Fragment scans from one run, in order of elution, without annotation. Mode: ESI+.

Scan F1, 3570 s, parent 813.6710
strong (>30%): 184.0334
medium (5-30%): 753.6342 184.9852 795.7103 754.6028 628.5883 794.6948
weak (<5%): 186.0277

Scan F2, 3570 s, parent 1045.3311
strong (>30%): 982.3561 968.2247 432.1052 356.1445 431.1250 280.9720 281.9871 357.1992 505.1441 507.1738 503.1666 433.0898 430.0551
medium (5-30%): 283.0290 429.2061 358.1727 506.1119 325.9839 966.5376 965.0719 447.1569 446.0961 284.1062 967.3236 1027.9235 355.1118 809.9701 1026.9906 343.9276 834.7478 520.1419 419.0350 342.0709 358.9658 275.2359 267.1881

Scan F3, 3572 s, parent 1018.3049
strong (>30%): 969.0211

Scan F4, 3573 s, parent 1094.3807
strong (>30%): 1035.9934 1033.9929 1076.0315 1058.2307 647.5970 768.0549 1007.1438 1035.0272 990.4219 726.9985 1077.9685 522.6874 714.4813 776.7653 640.0601
medium (5-30%): 1077.2329 952.8561 454.5276 773.5294 579.6684 575.8632 769.7036 448.2271 740.8260 550.4990 376.2419 249.1419 405.1145 958.5544 860.5430 469.2829 963.7183 1051.4543 465.4555 1064.4994 514.5171

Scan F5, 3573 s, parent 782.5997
strong (>30%): 184.0731 146.9817
medium (5-30%): 599.5579 598.5526 577.5176 390.3083 391.3115 264.2685
weak (<5%): 389.3054 723.5576

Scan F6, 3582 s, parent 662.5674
strong (>30%): 645.5385
medium (5-30%): 313.2164 627.5502 389.2781 315.2853
weak (<5%): 646.1779

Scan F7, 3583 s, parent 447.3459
strong (>30%): 289.0460 141.0293 307.1076
medium (5-30%): 431.0164 85.0969 99.0775
weak (<5%): 148.9382

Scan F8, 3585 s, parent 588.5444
strong (>30%): 570.6067 553.4921 262.2333 571.5180 314.2405 315.3248
medium (5-30%): 313.3762 558.7271 528.5046
weak (<5%): 283.2913

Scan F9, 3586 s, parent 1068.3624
strong (>30%): 1051.0201 1009.1725 1009.9644 1051.8890 1024.9017 860.0275 1041.7943 698.2234 462.3002
medium (5-30%): 683.5150 907.9882 669.4797 1013.6075 908.7825 1000.3190 327.8897 988.7709 731.9932 928.1082 850.4968 294.1760 519.1898 811.1014 811.8102 249.0717 687.9228 1032.7992 281.2629 839.8864 892.8533 849.7340 415.0693 966.9187 700.2629 359.1320 447.4939

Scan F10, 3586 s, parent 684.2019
strong (>30%): 359.0286 341.0180 355.0699 221.0842 429.0887 149.0449 225.0428
medium (5-30%): 285.0097 239.0948 299.0618 281.0513 400.9846 167.0554 418.9953 223.0634 475.0034
weak (<5%): 266.9990

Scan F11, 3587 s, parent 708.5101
strong (>30%): 551.3277 607.3904 495.2656
medium (5-30%): 663.4526 184.0731

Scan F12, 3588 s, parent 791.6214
strong (>30%): 184.0731 185.0767
medium (5-30%): 186.0774

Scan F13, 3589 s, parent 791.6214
strong (>30%): 184.0027 184.9991
medium (5-30%): 186.0082 748.5594 650.5581 732.6422

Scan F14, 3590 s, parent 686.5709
strong (>30%): 361.0262 359.0288 149.0449 343.0161 341.0179 221.0843 225.0430 360.0292 357.0679 355.0700 285.0097 342.0186
medium (5-30%): 239.0949 287.0068 356.0708 431.0872 299.0619 223.0795 402.9825 281.0513 227.0388 167.0554 222.0846 286.0097 301.0591 226.0429 151.0416 429.0889 420.9930 283.0483 300.0624 400.9841 241.0915 150.0435 477.0012 240.0957

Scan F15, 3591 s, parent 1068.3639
strong (>30%): 1051.1034 1050.1136 1008.2581 1010.0201 810.7489 974.5862
medium (5-30%): 808.4104 419.2977 1035.6351 933.0740 716.1729 859.3884 976.8066 697.1247 842.0061 812.7966 1030.9655 1011.0717 429.2676 819.7355 903.3943 520.8485 1005.2604 631.9619 743.4658 756.5720 492.8860 625.4368 1011.7418 967.9191 768.7024 772.7832 714.6061 651.6449 438.4802 833.6669

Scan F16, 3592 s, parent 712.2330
strong (>30%): 429.1201 593.1986 695.5623
medium (5-30%): 666.6635 294.3390 439.4425 693.6102 591.9346 635.5721 355.1083 649.6365 551.6205 694.7642 371.1378 588.7133 587.6794 339.2271 652.3705 667.4617 419.3077 497.3780 425.5187 651.2289
weak (<5%): 552.3914 665.6624 670.5677 565.6384 503.3015 195.1169 637.7709 669.4939 356.2862

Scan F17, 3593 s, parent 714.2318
strong (>30%): 431.1510 266.3016 267.2678 283.3286 696.7875 697.6360 695.8800 595.4280
medium (5-30%): 594.6791 429.3035 325.3146 309.3300 311.1588 430.2589 654.6637 668.8641 655.5328 557.6262 669.7312 551.6237 523.5990 705.3024 297.2245 651.6857 404.2891 601.6626 413.3269 614.5081 686.9596 310.2772 678.5366 515.3555 615.5109 540.4585 573.7035 372.1600

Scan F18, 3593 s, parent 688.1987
strong (>30%): 361.0261 343.0154 357.0677 149.0448 363.0236 362.0258 360.0285 359.0338 221.0840 223.0803
medium (5-30%): 358.0674 431.0866 225.0429 433.0843 345.0131 344.0159 227.0391 342.0182 356.0705 287.0063 341.0172 151.0414 222.0840 355.0700 301.0591 432.0884 239.0944 226.0427 241.0914 285.0098 402.9829 286.0095 404.9821 299.0623 283.0470 150.0433

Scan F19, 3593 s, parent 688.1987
strong (>30%): 431.0998 433.0854 432.0787
medium (5-30%): 430.1049 357.0888 343.0133 429.0718 359.0377 358.0637 344.9818 356.0410 344.0060 342.0722 355.0710 341.1020
weak (<5%): 670.9189

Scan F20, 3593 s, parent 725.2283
strong (>30%): 146.9816
medium (5-30%): 579.5363 601.5148 164.0078 542.4880 120.9657 682.4813 600.5649 666.4926 681.4888 109.1012 200.2107 512.2671
weak (<5%): 289.1909 121.1002 586.0158 158.2029 131.1016 218.2290 588.1876 581.1572

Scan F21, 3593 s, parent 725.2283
strong (>30%): 601.5509
medium (5-30%): 681.5751 364.2745 682.5267 365.3376 600.6375 666.4786 579.5590 707.5780 680.4897 627.6595 362.2628 361.3691

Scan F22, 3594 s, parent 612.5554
strong (>30%): 357.0670 355.0695 221.0840 285.0094 356.0690 287.0064
medium (5-30%): 149.0448 299.0620 283.0480 281.0506 301.0585 402.9821 239.0935 223.0807 420.9908 286.0087 222.0836 282.0516 417.0377 300.0616 346.9750 313.2693 264.2688 100.1122 283.2620 240.0960 284.2636 268.9945 266.9988 262.2496
weak (<5%): 562.5924 152.8711 548.1439 567.7736

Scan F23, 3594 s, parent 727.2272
strong (>30%): 683.6254 602.6603 684.5938
medium (5-30%): 603.6028 667.5492 629.6404 364.2967 668.5958 709.6765 365.2407 414.3263 586.6768 682.5212 628.6666 585.7250 363.4175 391.3555 433.4659 625.6176 580.6571 607.7360
weak (<5%): 388.3790 163.9437 708.6274 552.6586 564.5427

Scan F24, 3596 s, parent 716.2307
strong (>30%): 378.3057 575.5461 698.6390 184.0461
medium (5-30%): 339.3358 364.3311 697.8234 653.4645 355.1911 284.3563 309.3194 699.6522 609.3964 353.3874 657.5525 574.4672 597.1315 313.0996 599.6771 371.2099 667.2327 385.0910 639.5287 674.7874 627.7094 576.3229 413.9292 325.1333 679.7860 326.3195 184.9651 267.3104
weak (<5%): 429.1269 163.9334 673.1743 404.3567

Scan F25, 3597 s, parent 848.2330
strong (>30%): 236.9843
medium (5-30%): 311.0313 355.0129 371.0259 445.0734 206.9749 707.6110 385.0510 459.1620 429.0868 280.9815
weak (<5%): 519.1887 503.1152

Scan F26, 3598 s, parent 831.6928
strong (>30%): 184.0584
medium (5-30%): 446.3813 447.3690 813.6538 772.5830
weak (<5%): 773.5643 385.3047 771.7078

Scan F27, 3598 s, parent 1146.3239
strong (>30%): 1112.2806
medium (5-30%): 429.1610 355.0958 503.2018 356.0804 281.1227 1111.3944 430.1256 504.3314 1129.9305 1129.1925 340.9693 445.1399 877.7439 577.1974 1104.0753 985.0399 835.4927 1089.9155 985.8416 1096.3928 947.3898
weak (<5%): 1016.8829 371.2253 742.4869 1048.0559 1113.3090

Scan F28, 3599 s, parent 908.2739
strong (>30%): 355.0698 305.9807 359.0286 299.0618 285.0094 281.0511
medium (5-30%): 341.0177 184.0731 303.9862 149.0450 225.0432 429.0888 223.0617 237.0798 104.1069 221.0850 666.7918 504.3395 357.0694 360.0215 283.0202 239.0968 206.0537 343.0095
weak (<5%): 223.0859 356.0800 185.0781 296.7557 643.7501

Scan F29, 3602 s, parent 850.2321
strong (>30%): 237.0790
medium (5-30%): 239.0757 238.0797 184.0731 311.0979

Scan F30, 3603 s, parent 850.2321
strong (>30%): 237.0273 238.0276 790.6219
medium (5-30%): 239.0075 791.6028 311.0286 355.0914 709.7211 206.9969 371.1388 313.1090 521.2314 357.0494 447.0977 708.8303 387.1724 431.1770 184.0376 373.1538 312.0911 445.1926 356.1373
weak (<5%): 546.3900 461.1526 535.1733 446.3270 281.0737

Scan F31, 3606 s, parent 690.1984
strong (>30%): 363.0240 361.0263 362.0259 345.0132 359.0646 343.0154 357.0681 223.0804 344.0157 149.0449 358.0685 151.0414 227.0389 433.0854
medium (5-30%): 364.0240 287.0067 365.0236 221.0837 225.0430 360.0319 346.0147 432.0890 301.0585 241.0911 404.9799 434.0852 150.0439 356.0719 435.0829 342.0186 283.0474 289.0034 222.0842 224.0812 347.0136 303.0555

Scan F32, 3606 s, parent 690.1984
strong (>30%): 433.1072 435.1075 432.1114 434.0978 431.1000
medium (5-30%): 359.0757 345.0139 357.0974 358.0777 343.0187 344.0571 672.6830 430.1246
weak (<5%): 356.0993 449.2489

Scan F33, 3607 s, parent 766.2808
strong (>30%): 184.0730 264.2684
medium (5-30%): 185.0768 186.0774 282.2788 252.2682
weak (<5%): 588.6063

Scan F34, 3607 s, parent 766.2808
strong (>30%): 586.6323 264.2365 184.0154 604.6002
medium (5-30%): 588.6709 625.5680 707.5505 185.0018 186.0048 406.3115 378.2847 574.6514
weak (<5%): 748.6313 264.9569

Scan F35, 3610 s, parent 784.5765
strong (>30%): 725.5609
medium (5-30%): 643.6428 601.5587 724.9067 766.7021 726.2108

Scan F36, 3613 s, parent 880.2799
strong (>30%): 237.0791
medium (5-30%): 238.0797 239.0758 311.0984
weak (<5%): 163.0603

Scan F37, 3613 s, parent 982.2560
strong (>30%): 445.0748 354.9955 371.0446 429.0552 280.9579 340.9840 266.9304 519.1053
medium (5-30%): 503.0723 433.2319 325.0232 297.1451 415.0029 250.9455 431.1631 963.9153
weak (<5%): 264.9496 593.1890 223.0518 248.9775 371.6983 595.1404 521.1637

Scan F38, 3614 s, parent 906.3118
strong (>30%): 829.2728
medium (5-30%): 429.1052 237.0522 355.1149 824.5693 828.4198 888.6361 607.2464 846.6312
weak (<5%): 533.3880 727.1536 847.6927 506.3356 845.7726 819.5262

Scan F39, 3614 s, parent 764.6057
strong (>30%): 184.0731
medium (5-30%): 185.0768 186.0775

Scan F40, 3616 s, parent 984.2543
strong (>30%): 355.0495 371.1545 281.1371 447.1990 445.2597 429.1486 343.0658 446.2683 267.0401 357.1212 341.1412 430.1241 431.0670 282.0226 519.2190 373.1970 521.1647 372.1532 356.1561 283.1570
medium (5-30%): 505.2224 269.0653 251.1172 299.2117 520.2511 595.0731 342.0994 503.1518 948.6127 504.3058 415.1693 939.9482 417.2634 265.0219 297.1573 296.2691

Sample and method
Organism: Mus musculus
MS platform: LTQ Orbitrap Velos Pro
Study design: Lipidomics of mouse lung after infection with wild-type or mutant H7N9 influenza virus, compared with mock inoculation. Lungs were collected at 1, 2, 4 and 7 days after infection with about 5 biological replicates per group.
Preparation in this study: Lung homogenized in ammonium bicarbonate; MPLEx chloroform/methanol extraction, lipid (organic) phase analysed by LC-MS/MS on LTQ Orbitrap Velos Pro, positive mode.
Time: 7 days
Material: lung
Treatment: mock inoculation (PBS)
Method: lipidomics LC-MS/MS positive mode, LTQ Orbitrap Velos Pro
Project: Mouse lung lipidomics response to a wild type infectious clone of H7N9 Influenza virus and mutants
